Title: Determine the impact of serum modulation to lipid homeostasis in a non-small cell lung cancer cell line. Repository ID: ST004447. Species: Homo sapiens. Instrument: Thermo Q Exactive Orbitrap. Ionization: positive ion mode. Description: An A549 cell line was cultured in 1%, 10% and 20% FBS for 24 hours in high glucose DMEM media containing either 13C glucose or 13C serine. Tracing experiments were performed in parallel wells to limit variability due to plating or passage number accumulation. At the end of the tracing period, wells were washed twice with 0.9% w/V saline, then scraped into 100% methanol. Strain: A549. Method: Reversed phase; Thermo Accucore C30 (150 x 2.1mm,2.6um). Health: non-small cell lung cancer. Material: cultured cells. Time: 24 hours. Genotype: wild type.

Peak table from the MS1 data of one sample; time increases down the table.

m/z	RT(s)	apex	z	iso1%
571.303	1471	5.9e5	-	-
551.270	1471	5.1e5	-	-
338.253	1471	3.1e5	-	-
943.878	1471	2.9e5	-	-
790.588	1471	2.7e5	-	-
941.945	1471	2.3e5	-	-
1007.872	1471	2.2e5	-	-
776.231	1471	2.2e5	1	69
900.740	1471	2.1e5	1	56
382.279	1471	2.1e5	-	-
937.829	1471	1.4e5	-	-
896.806	1471	8.3e5	1	60
580.528	1471	4.6e5	1	45
592.568	1471	4.0e5	-	-
594.574	1471	3.1e5	-	-
925.963	1471	2.8e5	-	-
588.555	1471	2.3e5	-	-
942.868	1471	1.7e5	-	-
850.250	1471	1.7e5	-	-
733.549	1471	1.7e5	-	-
1011.886	1471	1.6e5	-	-
730.530	1471	1.4e5	-	-
586.549	1471	1.4e5	-	-
555.536	1471	1.3e5	-	-
550.629	1471	1.3e5	-	-
763.413	1471	1.2e5	-	-
1351.370	1472	8.0e5	2	98
515.289	1472	5.4e5	-	-
577.517	1472	3.7e5	-	-
642.323	1472	3.0e5	-	-
440.321	1472	2.9e5	-	-
1350.370	1472	2.5e5	2	102
1005.866	1472	2.4e5	-	-
764.571	1472	1.8e5	-	-
582.535	1472	1.7e5	-	-
897.729	1472	1.7e5	1	69
888.442	1472	1.6e5	3	130
925.862	1473	3.3e5	-	-
867.783	1473	2.8e5	-	-
614.447	1473	2.6e5	-	-
596.580	1473	2.2e5	-	-
848.629	1473	1.5e5	-	-
645.665	1473	1.5e5	-	-
356.068	1473	1.4e5	-	-
924.267	1473	1.2e5	-	-
957.926	1473	1.2e5	-	-
858.751	1473	3.7e5	1	53
629.194	1473	3.4e5	-	-
590.562	1473	3.0e5	-	-
930.835	1473	2.9e5	-	-
919.842	1473	2.6e5	-	-
864.772	1473	1.7e5	-	-
927.868	1473	1.3e5	-	-
470.259	1473	1.1e5	-	-
908.805	1474	7.9e5	1	64
911.815	1474	6.8e5	1	52
870.792	1474	5.4e5	1	55
868.785	1474	4.4e5	1	77
855.741	1474	3.9e5	1	52
945.887	1474	3.4e5	1	55
730.582	1474	2.9e5	1	54
899.947	1474	2.5e5	-	-
638.626	1474	2.3e5	-	-
591.565	1474	2.1e5	-	-
716.617	1474	2.1e5	1	50
936.858	1474	1.7e5	-	-
612.163	1474	1.5e5	-	-
589.558	1474	1.5e5	-	-
992.894	1474	1.4e5	-	-
791.590	1474	1.4e5	-	-
895.935	1474	1.0e6	1	35
931.841	1474	7.3e5	1	64
874.805	1474	3.7e5	1	62
941.869	1474	2.2e5	1	62
951.907	1474	1.4e5	-	-
940.873	1474	1.3e5	-	-
928.831	1475	7.1e5	1	70
866.778	1475	3.3e5	-	-
921.849	1475	2.7e5	1	66
829.802	1475	2.7e5	1	54
920.846	1475	1.7e5	-	-
923.855	1475	3.1e5	1	59
947.894	1475	2.7e5	1	53
982.859	1475	2.6e5	-	-
998.913	1475	1.2e5	-	-
944.882	1476	1.8e5	-	-
580.600	1476	1.1e5	-	-
978.847	1477	6.4e5	-	-
835.807	1477	5.5e5	1	72
869.919	1477	3.8e5	1	26
983.863	1477	3.8e5	1	59
525.274	1477	2.2e5	-	-
937.860	1477	1.6e5	1	68
578.593	1477	1.3e5	-	-
845.840	1477	1.1e6	1	68
843.833	1477	9.2e5	1	63
865.906	1477	8.8e5	1	46
827.780	1477	7.3e5	1	41
839.820	1478	1.0e6	1	58
837.813	1478	7.9e5	1	64
882.790	1478	5.7e5	1	60
885.800	1478	3.7e5	1	62
833.799	1478	3.6e5	1	70
551.503	1478	2.1e5	-	-
901.854	1478	2.1e5	-	-
831.792	1478	1.9e5	1	84
911.888	1478	1.7e5	-	-
829.725	1478	3.6e5	1	65
899.847	1478	2.5e5	-	-
907.874	1479	2.3e5	1	59
895.834	1479	3.1e5	1	57
905.867	1479	1.9e5	1	66
891.819	1479	1.4e5	1	79
965.875	1479	1.1e5	1	95
369.351	1480	2.9e5	-	-
969.889	1480	1.8e5	1	60
967.883	1480	1.5e5	-	-
1387.880	1481	2.9e5	2	162
688.602	1481	6.3e5	1	49
958.859	1484	1.9e5	-	-
959.863	1485	2.3e5	1	55
917.837	1488	1.3e5	1	60
921.851	1488	2.3e5	1	51
916.833	1489	2.1e5	-	-
919.844	1490	3.0e5	1	63
910.822	1492	3.6e5	1	55
952.834	1492	2.8e5	1	67
905.868	1492	2.7e5	1	69
913.830	1492	1.6e5	1	73
903.861	1493	2.1e5	1	71
909.881	1493	1.9e5	1	56
893.828	1494	5.3e5	1	56
890.817	1494	4.2e5	1	69
377.398	1494	1.6e5	-	-
901.855	1494	1.7e5	1	80
624.570	1494	1.2e5	-	-
619.615	1495	7.2e5	1	39
376.395	1495	6.1e5	-	-
883.865	1496	1.5e5	1	51
650.586	1496	1.2e5	-	-
884.806	1496	3.4e5	1	54
867.812	1496	2.7e5	1	55
864.801	1496	2.7e5	1	57
742.649	1496	2.1e5	1	61
877.845	1496	2.0e5	1	72
875.838	1496	1.5e5	1	76
887.816	1496	1.4e5	1	67
835.794	1496	1.2e5	-	-
1316.198	1497	1.6e5	1	99
891.892	1497	1.3e5	1	51
735.547	1498	4.1e5	1	50
879.852	1498	2.4e5	1	66
885.872	1498	1.1e5	1	54
834.791	1498	2.2e5	-	-
837.801	1498	1.3e5	-	-
838.785	1502	4.6e5	1	61
808.775	1504	1.9e5	1	58
960.947	1510	1.4e5	-	-
964.961	1511	1.2e5	-	-
947.904	1512	7.2e5	1	57
945.898	1512	5.9e5	1	64
951.918	1512	4.3e5	1	59
943.891	1512	4.1e5	1	71
939.879	1512	3.1e5	1	78
961.951	1512	2.3e5	1	65
955.931	1512	2.1e5	-	-
957.937	1512	2.0e5	1	69
965.965	1512	1.7e5	-	-
611.598	1512	1.2e5	-	-
967.972	1512	1.1e5	-	-
959.944	1512	2.5e5	-	-
1006.879	1512	1.7e5	1	79
940.818	1512	1.4e5	1	52
938.812	1512	1.3e5	1	69
664.602	1513	4.0e5	1	48
953.925	1513	2.8e5	1	65
956.935	1513	1.6e5	-	-
666.657	1514	1.7e5	-	-
1350.371	1514	1.2e5	-	-
688.198	1514	1.2e5	-	-
946.971	1515	1.7e5	-	-
909.789	1516	3.4e5	1	66
925.841	1516	1.7e5	-	-
913.862	1516	9.2e5	1	87
926.844	1516	2.6e5	1	63
922.831	1516	2.2e5	1	64
950.984	1516	1.5e5	-	-
920.825	1516	1.4e5	-	-
957.866	1516	1.2e5	1	84
248.058	1516	1.2e5	-	-
939.949	1517	6.7e5	1	48
912.797	1517	4.0e5	1	59
947.975	1517	2.7e5	1	42
951.988	1517	1.7e5	1	54
928.771	1517	1.2e5	-	-
943.962	1517	3.4e5	1	57
924.838	1517	2.7e5	-	-
959.873	1517	1.5e5	1	88
921.829	1517	1.4e5	-	-
963.887	1518	1.4e5	1	66
579.553	1518	1.3e5	-	-
916.809	1518	1.2e5	-	-
949.982	1519	2.4e5	-	-
956.864	1519	2.0e5	-	-
928.853	1519	1.9e5	-	-
586.307	1519	2.9e5	-	-
762.217	1519	1.4e5	-	-
622.604	1519	1.4e5	-	-
898.822	1520	3.2e5	1	67
895.814	1520	1.6e5	-	-
913.933	1521	1.1e6	1	53
917.946	1521	7.6e5	1	58
896.816	1521	2.8e5	1	62
894.810	1521	1.8e5	-	-
921.960	1521	6.4e5	1	52
695.573	1521	3.7e5	1	49
925.973	1521	3.1e5	1	46
886.783	1521	2.5e5	1	64
883.773	1521	2.5e5	1	64
541.291	1521	1.3e5	-	-
902.837	1522	2.4e5	1	50
673.696	1522	1.3e5	-	-
939.848	1523	1.5e5	-	-
936.837	1523	1.5e5	-	-
861.832	1524	2.3e5	-	-
877.886	1525	1.0e6	1	54
883.905	1525	8.9e5	1	49
871.865	1525	6.5e5	1	66
891.932	1525	5.9e5	1	52
863.839	1525	4.2e5	1	73
895.945	1525	4.2e5	1	45
899.958	1525	1.6e5	-	-
859.825	1525	1.5e5	-	-
875.879	1525	7.5e5	1	73
887.918	1525	6.6e5	1	50
865.845	1525	6.3e5	1	65
857.757	1525	2.4e5	1	67
860.806	1525	1.1e5	-	-
879.892	1526	1.1e6	1	50
867.852	1526	7.9e5	1	53
855.811	1526	5.4e5	1	49
911.826	1526	1.8e5	1	48
862.835	1526	1.8e5	-	-
927.880	1526	1.3e5	1	61
982.880	1526	1.2e5	-	-
923.866	1527	1.4e5	1	59
721.590	1527	1.3e5	1	54
910.822	1528	2.8e5	-	-
747.604	1535	1.5e5	1	48
1032.893	1535	1.2e5	-	-
721.591	1535	1.1e5	1	60
692.633	1537	2.7e5	1	54
921.858	1540	1.7e5	1	54
918.848	1540	1.4e5	1	68
865.832	1543	3.9e5	1	48
863.825	1544	3.5e5	1	40
877.873	1544	1.8e5	1	60
895.843	1544	1.3e5	1	62
873.858	1545	1.5e5	1	72
907.883	1545	1.1e5	-	-
862.822	1545	6.0e5	-	-
912.838	1545	1.8e5	1	67
892.832	1545	1.2e5	1	85
593.568	1547	3.9e5	-	-
839.816	1549	4.2e5	1	56
652.602	1549	2.5e5	1	48
859.883	1549	2.0e5	1	66
845.836	1549	1.3e5	1	82
864.900	1549	1.2e5	-	-
836.806	1549	7.3e5	1	55
1270.214	1549	2.7e5	1	98
861.890	1549	2.4e5	1	53
847.843	1549	2.2e5	1	81
855.870	1549	2.1e5	1	48
865.903	1549	2.0e5	1	55
1277.257	1549	1.5e5	1	104
851.856	1550	3.6e5	1	46
849.850	1550	2.6e5	1	68
866.816	1550	2.6e5	-	-
863.897	1551	2.3e5	-	-
650.635	1552	1.6e5	-	-
867.819	1552	1.5e5	-	-
652.643	1552	1.4e5	-	-
649.630	1552	1.8e5	-	-
1263.171	1552	1.7e5	1	85
370.355	1553	6.9e5	1	14
645.557	1553	2.4e5	1	55
825.841	1555	1.2e5	-	-
839.888	1556	1.3e5	1	49
827.847	1556	1.2e5	-	-
810.790	1556	2.2e5	1	58
835.875	1556	1.5e5	1	58
671.573	1557	3.3e5	1	47
958.879	1557	2.9e5	-	-
1348.260	1557	1.2e5	1	115
963.896	1558	3.2e5	-	-
833.867	1558	1.3e5	1	57
960.887	1558	1.1e5	-	-
969.916	1558	1.1e5	1	91
965.903	1558	2.6e5	-	-
962.893	1558	1.8e5	-	-
704.632	1559	6.8e5	1	46
977.943	1559	2.0e5	-	-
720.607	1559	1.2e5	1	62
959.883	1559	2.0e5	-	-
964.899	1559	1.8e5	-	-
979.950	1559	1.7e5	1	63
967.910	1559	1.6e5	1	63
961.889	1560	3.2e5	-	-
966.906	1560	1.5e5	-	-
971.922	1560	1.3e5	-	-
973.929	1561	1.9e5	1	69
692.633	1561	6.5e5	-	-
978.946	1561	1.5e5	-	-
972.926	1561	1.3e5	-	-
949.920	1562	4.3e5	1	73
943.900	1562	2.2e5	1	81
947.914	1562	4.4e5	-	-
954.937	1562	1.8e5	-	-
952.930	1563	2.7e5	-	-
967.980	1563	1.5e5	1	51
960.957	1563	1.3e5	-	-
614.587	1563	1.3e5	1	45
730.648	1563	3.4e5	1	50
945.907	1563	3.4e5	1	73
961.960	1563	2.1e5	1	75
948.917	1564	2.9e5	-	-
955.940	1564	2.5e5	1	62
941.894	1564	2.3e5	1	67
937.880	1565	5.1e5	1	58
932.864	1565	4.9e5	1	66
951.927	1565	4.5e5	-	-
935.874	1565	4.4e5	1	72
959.954	1565	2.3e5	-	-
969.988	1565	1.6e5	1	45
953.934	1565	3.3e5	-	-
965.974	1565	1.9e5	-	-
718.649	1567	5.3e5	1	60
909.858	1569	5.8e5	1	59
925.912	1569	5.2e5	1	62
933.939	1569	4.6e5	1	60
931.932	1569	3.7e5	1	69
929.925	1569	3.3e5	1	67
693.637	1569	3.1e5	1	71
917.885	1569	2.7e5	1	92
941.965	1569	2.6e5	1	45
945.978	1569	1.5e5	1	48
906.848	1569	6.1e5	-	-
921.899	1569	5.7e5	1	62
919.892	1569	4.2e5	1	83
937.951	1569	3.9e5	1	56
913.872	1569	2.7e5	1	59
908.856	1569	2.0e5	-	-
907.852	1571	4.0e5	-	-
915.949	1575	1.7e5	1	51
885.788	1575	1.5e5	-	-
898.893	1575	1.4e5	-	-
907.924	1575	2.8e5	1	49
895.883	1575	2.6e5	1	60
911.936	1575	2.4e5	1	63
893.876	1575	1.9e5	1	61
919.963	1575	1.5e5	1	63
744.665	1576	2.5e5	1	64
899.896	1576	2.1e5	1	67
903.910	1576	2.0e5	1	61
923.976	1576	1.2e5	-	-
885.849	1577	1.2e5	-	-
322.077	1577	1.2e5	-	-
654.618	1581	5.7e5	1	41
1060.925	1584	1.3e5	-	-
770.680	1587	8.7e5	1	64
774.694	1587	3.4e5	1	39
864.838	1600	2.9e5	1	57
894.847	1600	1.2e5	1	64
881.894	1600	1.2e5	-	-
877.880	1601	1.4e5	1	54
867.848	1602	2.0e5	1	59
879.888	1603	1.4e5	-	-
1006.977	1605	1.3e5	-	-
986.910	1606	3.5e5	1	71
993.933	1606	2.9e5	1	69
1333.321	1606	1.9e5	1	104
681.635	1606	1.7e5	-	-
1009.986	1606	1.6e5	-	-
989.919	1607	3.6e5	1	66
1003.967	1607	2.2e5	1	71
1000.957	1607	1.2e5	-	-
1011.993	1607	1.2e5	-	-
867.918	1607	1.2e5	-	-
680.632	1608	3.5e5	-	-
995.940	1608	2.4e5	1	59
1007.980	1608	2.2e5	1	55
988.915	1608	1.8e5	-	-
1001.960	1608	1.7e5	1	95
855.878	1608	1.2e5	-	-
863.905	1608	1.1e5	1	62
1326.277	1608	7.1e5	1	98
838.821	1608	1.8e5	1	71
668.727	1608	1.7e5	1	45
970.928	1608	1.6e5	-	-
